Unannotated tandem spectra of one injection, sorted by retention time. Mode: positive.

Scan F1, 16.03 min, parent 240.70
84.958 8
85.972 12
100.075 6
148.961 75
149.961 11
150.958 14
163.984 100
164.985 15
165.982 19
168.915 5
174.005 9
196.062 34
218.031 38

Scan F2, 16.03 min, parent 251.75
100.074 19
114.090 9
119.916 35
120.923 15
121.911 12
134.940 20
134.952 19
136.933 8
153.891 51
155.890 36
157.887 15
168.915 68
170.914 91
172.911 52
174.004 31
174.907 15
189.984 9
196.062 100
218.030 84
219.034 20
220.029 19
234.008 51

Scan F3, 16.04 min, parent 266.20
61.010 8
79.020 16
100.074 16
100.913 7
101.949 44
101.996 6
104.929 8
117.021 22
118.923 32
133.947 39
134.940 42
136.934 12
136.953 16
138.949 8
179.961 24
180.980 22
195.944 14
196.062 100
196.976 14
249.979 25
251.979 19
253.974 10

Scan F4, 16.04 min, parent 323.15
86.096 77
87.099 4
132.100 4
152.943 8
157.132 100
158.134 8
163.984 11
170.915 5
179.961 8
185.127 12
196.061 18
218.030 11
234.008 9
249.979 5
251.980 8

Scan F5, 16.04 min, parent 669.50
86.096 8
157.132 9
185.127 10
196.062 100
197.065 6
218.039 24
234.015 43
236.015 5
251.980 6
279.166 10
296.043 7
316.219 10
391.115 13
413.085 41
414.086 10
415.081 10
429.063 24
445.032 10
447.033 12
449.028 6
608.139 8
624.115 8

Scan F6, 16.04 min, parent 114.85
55.934 19
57.934 27
58.987 5
59.930 10
61.010 14
62.018 14
62.990 100
66.967 6
70.957 9
71.928 5
72.937 26
73.975 31
74.981 43
78.013 14
81.990 85
82.992 20
84.958 25
85.965 13
86.973 9
90.005 10
101.998 25
102.969 25

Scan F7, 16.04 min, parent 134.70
50.972 32
55.934 8
56.964 9
57.934 10
58.988 100
61.010 10
62.018 7
62.990 81
72.937 22
73.974 12
74.976 40
75.980 11
78.012 9
81.990 23
82.990 53
84.959 13
85.962 8
86.956 9
101.996 12
102.968 8
102.996 8
104.964 7

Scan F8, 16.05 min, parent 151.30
55.934 22
57.934 42
59.929 24
61.010 9
61.926 9
62.017 6
62.989 15
71.929 9
72.936 100
74.935 13
78.011 8
84.044 7
87.905 15
102.928 26
116.909 7
117.914 15
119.918 8
120.923 11
130.951 11
132.940 7
135.032 7
139.939 8

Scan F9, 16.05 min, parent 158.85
56.965 5
57.934 5
58.065 8
61.010 13
62.018 4
62.989 6
63.997 59
79.021 100
119.918 14
120.922 6

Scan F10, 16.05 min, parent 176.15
55.934 9
56.941 9
57.935 9
58.986 5
59.929 4
61.010 4
70.064 6
72.937 13
79.019 23
101.002 100
101.921 10
101.998 5
102.926 8
117.029 7
118.922 4
119.916 4
120.922 5
121.911 5
132.938 7
134.954 47
135.949 6
157.085 4

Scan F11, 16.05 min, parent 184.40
56.049 7
70.064 5
79.021 16
84.959 9
91.051 4
100.074 6
100.991 7
101.996 4
102.914 4
102.969 14
103.939 7
108.027 16
115.052 5
119.000 18
130.950 25
174.005 100
175.007 13
176.000 5
179.000 5
181.952 7

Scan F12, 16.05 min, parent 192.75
56.050 12
57.057 5
61.010 5
70.065 24
72.936 5
79.020 6
86.059 6
87.066 6
100.075 100
100.912 5
108.009 7
114.090 29
118.923 7
119.917 7
152.035 13
174.005 10
175.006 6
176.001 11
189.981 21

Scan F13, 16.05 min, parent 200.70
56.049 14
57.056 12
57.934 41
59.929 12
61.010 10
70.066 29
72.936 19
79.020 22
100.075 88
101.077 49
114.089 24
115.094 13
119.913 27
120.924 36
121.909 10
122.921 15
135.948 65
137.943 30
163.951 19
165.950 13
197.064 94
198.057 100

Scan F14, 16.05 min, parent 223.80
62.017 5
79.020 12
87.981 6
100.074 7
100.989 5
103.005 100
104.006 13
105.002 13
126.958 5
127.965 12
128.942 5
130.959 6
134.954 4
142.989 19
146.995 62
147.993 8
148.992 9
174.949 7
196.059 10

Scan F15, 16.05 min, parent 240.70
84.958 7
85.971 14
100.075 5
148.961 83
149.962 10
150.958 15
162.969 4
163.984 100
164.985 16
165.982 17
168.915 8
174.005 7
196.061 36
218.030 37

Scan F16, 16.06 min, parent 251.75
100.075 18
114.090 8
119.915 33
120.923 14
121.912 17
122.917 8
134.942 33
136.934 9
153.891 51
155.890 36
157.888 13
168.914 67
170.914 94
172.911 55
174.004 36
174.907 15
175.999 8
196.062 100
218.031 90
219.032 19
220.029 19
234.007 56

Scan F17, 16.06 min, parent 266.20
61.010 7
79.020 16
100.075 19
100.913 8
101.949 51
114.091 8
117.020 28
118.923 35
133.946 40
134.939 39
136.934 17
136.953 17
151.941 7
179.961 29
180.982 22
181.955 10
195.943 16
196.062 100
196.975 15
249.979 25
251.981 24
253.976 11

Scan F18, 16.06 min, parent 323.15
86.096 75
132.100 4
152.942 7
157.132 100
158.135 9
163.984 11
179.962 7
185.126 11
196.061 16
218.030 10
234.009 8
249.978 4
251.980 7

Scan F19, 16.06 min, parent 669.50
86.096 10
157.132 10
185.126 10
196.062 100
197.065 6
218.039 24
234.015 43
251.980 6
279.167 17
296.043 7
316.219 10
391.115 13
413.085 41
414.086 11
415.081 10
429.063 24
445.032 10
447.034 11
449.030 6
511.271 5
608.137 8
624.114 8

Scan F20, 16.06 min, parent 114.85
55.933 16
57.935 26
58.987 6
59.929 8
61.010 10
62.018 12
62.990 100
65.001 5
70.957 9
72.936 23
73.974 33
74.982 36
78.012 16
81.990 80
82.992 21
84.959 26
85.965 11
86.974 8
90.005 13
100.990 6
101.997 23
102.969 25

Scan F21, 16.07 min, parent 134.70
50.972 37
55.934 10
57.934 9
58.988 100
61.010 9
62.990 94
64.987 8
72.937 22
73.974 17
74.978 42
75.980 12
78.012 12
81.990 25
82.991 52
84.959 17
85.963 15
86.956 10
90.004 8
101.996 12
102.969 10
103.994 8
104.966 11

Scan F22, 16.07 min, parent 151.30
55.934 16
56.050 7
57.934 38
59.929 20
61.010 8
61.927 8
62.017 5
62.989 13
71.928 8
72.937 100
74.934 9
87.905 18
100.913 6
102.928 24
116.906 9
117.916 8
118.908 6
120.923 7
130.949 9
132.940 5
135.029 9
135.926 7

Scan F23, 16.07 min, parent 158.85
56.964 5
57.934 6
58.064 5
61.010 14
62.017 4
62.990 5
63.997 55
79.021 100
100.073 4
119.918 11
120.923 5

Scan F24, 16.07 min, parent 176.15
55.934 6
56.942 8
57.934 9
58.987 5
70.063 8
72.937 10
79.020 23
101.003 100
101.920 8
101.998 6
102.928 8
117.025 4
118.923 6
120.922 7
121.910 6
132.938 8
134.954 37

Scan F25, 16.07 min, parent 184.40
56.049 7
70.065 5
79.020 17
84.959 6
100.075 5
100.989 8
102.968 14
103.940 6
108.029 11
115.053 5
119.000 13
130.950 20
174.005 100
175.005 12
176.003 4
179.002 6
181.950 5

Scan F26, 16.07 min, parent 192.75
56.049 12
57.057 4
70.065 25
72.936 5
79.020 7
86.059 5
87.068 5
100.075 100
100.912 5
108.010 7
114.091 29
118.923 7
119.917 6
152.036 15
174.007 8
175.006 7
176.001 8
189.982 22

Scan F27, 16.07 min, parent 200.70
56.049 22
57.934 48
59.929 13
61.011 11
70.064 19
72.936 12
79.020 26
100.075 95
101.079 61
105.900 10
114.089 15
115.093 22
119.916 29
120.924 33
121.911 11
122.920 13
135.948 67
137.941 24
163.953 23
165.946 11
197.065 100
198.056 92

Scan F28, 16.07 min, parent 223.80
61.010 5
79.021 10
87.980 8
100.074 8
100.987 6
103.005 100
104.007 15
105.001 16
127.966 12
128.944 5
130.963 7
134.952 4
142.990 32
146.994 54
147.995 10
148.992 12
174.948 5
196.060 14

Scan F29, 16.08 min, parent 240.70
84.959 8
85.971 12
100.074 6
148.962 82
149.961 11
150.957 15
163.984 100
164.985 16
165.981 20
168.914 6
174.005 8
196.062 45
218.031 39

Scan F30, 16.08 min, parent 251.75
100.075 19
114.091 8
119.916 29
120.923 14
121.912 14
134.943 37
136.934 9
153.891 46
155.890 33
157.887 15
168.915 65
170.915 87
172.911 44
174.004 27
174.909 12
189.982 8
196.062 100
197.065 6
218.031 86
219.031 17
220.028 19
234.008 50

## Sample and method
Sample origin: Brachypodium distachyon
Mass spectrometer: TripleTOF 6600
Preparation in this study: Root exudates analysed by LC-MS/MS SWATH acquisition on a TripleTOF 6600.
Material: root exudate
Method: LC-MS/MS SWATH, TripleTOF 6600
Dataset: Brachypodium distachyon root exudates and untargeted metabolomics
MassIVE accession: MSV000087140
